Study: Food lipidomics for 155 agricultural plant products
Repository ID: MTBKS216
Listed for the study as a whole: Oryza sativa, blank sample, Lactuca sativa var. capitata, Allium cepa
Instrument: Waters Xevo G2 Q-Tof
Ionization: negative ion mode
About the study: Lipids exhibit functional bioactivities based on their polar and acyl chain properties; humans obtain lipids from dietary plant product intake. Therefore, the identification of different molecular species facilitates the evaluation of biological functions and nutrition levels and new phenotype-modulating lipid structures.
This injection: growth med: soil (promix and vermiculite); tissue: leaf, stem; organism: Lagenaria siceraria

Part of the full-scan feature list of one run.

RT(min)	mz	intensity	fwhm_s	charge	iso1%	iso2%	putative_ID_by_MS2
2.49	636.423	1.5e3	2	1	38	8
2.51	197.808	1.4e3	13	-	-	-
2.53	587.147	2.8e3	5	1	38	93
2.54	426.303	7.7e4	4	1	31	5
2.54	853.615	1.4e4	3	1	59	-	C54H81N2O6-
2.54	526.228	2.5e3	4	-	-	-
2.54	489.297	2.1e3	3	1	27	-
2.54	875.594	1.3e3	4	1	67	-
2.54	652.421	1.0e3	4	-	-	-
2.55	527.233	1.5e3	4	1	40	-
2.55	591.137	1.1e3	5	1	32	-
2.59	420.325	1.1e3	3	1	24	-
2.62	197.808	1.7e3	7	-	-	-
2.63	471.335	2.7e3	3	1	25	9
2.64	446.328	7.0e3	3	1	33	7	C27H44NO4-
2.64	784.480	8.0e2	2	-	-	-
2.65	299.261	1.5e3	3	-	-	-
2.65	392.316	1.4e3	4	1	32	-
2.67	219.844	8.6e2	3	-	-	-
2.68	180.840	8.6e2	12	-	-	-
2.69	427.308	3.3e3	4	-	-	-
2.69	417.279	1.1e3	2	-	-	-
2.69	506.168	1.0e3	2	-	-	-
2.70	279.231	1.9e3	3	-	-	-
2.72	402.302	8.5e4	4	1	28	5	C25H41NO3 [M-H]-
2.72	805.613	2.2e4	2	1	54	15	C50H81N2O6-
2.72	502.228	2.9e3	3	-	-	-
2.72	465.298	2.0e3	6	-	-	-
2.72	827.591	1.5e3	4	1	71	-
2.72	176.843	1.4e3	9	-	-	-
2.72	1371.879	8.0e2	3	-	-	-
2.73	563.147	3.5e3	5	1	28	105
2.73	178.842	1.7e3	10	-	-	-
2.73	967.567	1.0e3	5	1	58	-
2.73	487.282	7.7e2	6	-	-	-
2.78	195.812	1.4e3	17	-	-	-
2.78	176.846	8.0e2	4	-	-	-
2.80	760.478	2.2e3	4	1	32	-
2.82	368.320	1.9e3	4	1	30	-
2.82	589.159	8.0e2	3	-	-	-
2.82	428.318	1.6e4	3	1	28	7	C27H42NO3-
2.83	180.837	7.9e2	4	-	-	-
2.86	100.934	1.6e3	38	-	-	-
2.86	219.845	8.2e2	4	-	-	-
2.89	944.591	1.0e3	3	1	50	-
2.90	669.452	8.1e2	8	-	-	-
2.91	997.580	1.4e3	2	1	41	-
2.92	856.538	6.0e3	3	1	50	15
2.92	255.235	2.0e3	3	1	11	-
2.92	255.825	8.0e2	5	-	-	-
2.93	454.335	1.2e4	3	1	42	8
2.93	416.322	1.2e3	4	-	-	-
2.93	617.177	9.6e2	3	1	41	-
2.93	517.329	8.2e2	3	-	-	-
2.96	851.517	4.0e3	4	1	65	-
2.96	805.516	2.2e3	4	-	-	-
2.96	868.509	2.1e3	3	1	67	-
2.96	841.491	2.2e3	3	1	49	45
2.96	833.492	8.0e2	3	-	-	-
2.97	158.976	1.3e3	14	-	-	-
2.97	965.499	1.0e3	4	-	-	-
2.97	835.526	1.5e3	4	-	-	-
2.98	853.525	1.1e3	3	1	20	-
3.00	617.409	6.4e3	4	1	38	-
3.00	607.383	1.3e3	4	-	-	-
3.02	669.455	7.6e2	14	-	-	-
3.02	219.848	8.3e2	4	-	-	-
3.04	499.365	8.4e2	3	-	-	-
3.07	870.558	1.0e3	3	1	37	-
3.07	946.602	1.5e3	4	1	50	19
3.09	842.568	1.1e3	4	1	57	-
3.10	858.555	9.6e3	4	1	43	13
3.10	455.339	3.1e3	4	-	-	-
3.10	842.554	7.6e2	6	1	66	-
3.12	591.173	1.9e3	5	1	31	89
3.12	493.331	1.7e3	4	1	39	-
3.13	430.335	5.8e4	4	1	31	5	C27H44NO3-
3.13	861.677	9.0e3	4	1	60	-	C54H89N2O6-
3.13	1004.759	2.6e3	4	-	-	-
3.13	530.260	2.3e3	4	-	-	-
3.15	619.425	1.6e4	5	1	35	9
3.15	734.478	2.2e3	5	-	-	-
3.17	609.393	3.2e3	5	1	38	-
3.23	837.485	8.4e4	4	1	50	20
3.23	396.350	2.0e3	3	-	-	-
3.23	935.457	1.0e3	4	-	-	-
3.24	834.552	1.1e4	5	1	50	-
3.24	853.491	7.8e3	4	1	53	-
3.24	607.424	3.6e3	5	1	50	-
3.24	787.473	1.5e3	5	1	53	-
3.27	818.555	1.5e3	6	1	41	-
3.28	619.423	1.7e4	4	1	40	10
3.28	953.550	2.9e3	5	1	70	-
3.28	763.458	1.4e3	4	-	-	-
3.29	609.394	3.0e3	5	1	32	45
3.33	736.494	6.2e3	3	1	51	12	C41H72NO8P [M-H]-
3.33	813.486	2.6e3	3	1	54	28
3.33	765.471	5.0e3	5	1	48	-
3.33	633.440	1.4e3	3	-	-	-
3.34	765.476	4.5e3	6	1	53	-
